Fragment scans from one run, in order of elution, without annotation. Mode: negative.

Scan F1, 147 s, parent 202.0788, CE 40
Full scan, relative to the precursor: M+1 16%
48.4702 (32) / 53.5037 (34) / 59.3301 (36) / 62.5533 (34) / 134.6873 (36) / 202.0789 (999)

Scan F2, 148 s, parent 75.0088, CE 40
48.3287 (50) / 75.0088 (999)

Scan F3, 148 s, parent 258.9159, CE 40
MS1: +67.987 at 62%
58.9592 (70) / 78.9585 (34) / 85.0296 (60) / 96.9696 (94) / 99.0911 (42) / 102.9489 (605) / 146.9386 (497) / 190.9294 (212) / 191.0564 (946) / 191.0773 (62) / 202.0789 (999) / 203.0829 (218) / 227.0528 (39)

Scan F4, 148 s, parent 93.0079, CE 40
44.9983 (736) / 47.0025 (999) / 65.0145 (84) / 66.0098 (92)

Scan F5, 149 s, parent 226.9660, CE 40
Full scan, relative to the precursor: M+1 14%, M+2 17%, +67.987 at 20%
61.9884 (34) / 86.9937 (72) / 102.9886 (256) / 114.9892 (76) / 130.9837 (999) / 158.9786 (971) / 202.0788 (745) / 203.0820 (102) / 224.9559 (27)

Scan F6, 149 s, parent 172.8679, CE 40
128.8781 (999) / 172.8681 (67)

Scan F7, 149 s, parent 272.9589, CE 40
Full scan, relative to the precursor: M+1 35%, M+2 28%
104.9860 (34) / 130.9836 (215) / 131.9850 (40) / 132.9805 (208) / 158.9784 (264) / 159.9802 (40) / 160.9760 (263) / 202.0788 (999) / 203.0825 (153) / 219.7874 (33) / 227.0648 (56)

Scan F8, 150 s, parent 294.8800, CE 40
168.8897 (252) / 169.0607 (33) / 202.0788 (999) / 203.0830 (163) / 227.0445 (36) / 227.0675 (50) / 240.1719 (30) / 248.8467 (178)

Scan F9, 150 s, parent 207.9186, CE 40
48.5445 (31) / 65.3167 (36) / 67.3060 (32) / 82.6370 (32) / 187.2969 (34) / 202.0787 (999) / 203.0820 (151)

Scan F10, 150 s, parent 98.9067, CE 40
81.9532 (356) / 98.9071 (999)

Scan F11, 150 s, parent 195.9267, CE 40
46.6250 (39) / 96.9601 (999) / 97.9589 (713) / 103.6962 (41) / 115.5474 (38) / 184.6958 (40) / 195.9265 (52)

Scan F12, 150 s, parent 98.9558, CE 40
81.9529 (17) / 98.9561 (999)

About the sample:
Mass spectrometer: Thermo Orbitrap Exploris 240
Run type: pooled QC
This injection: treatment factor: No Treatment; tissue factor: Pooled Sample; material: Plant
Project: Untargeted analysis of Gastrolobium bilobum
Repository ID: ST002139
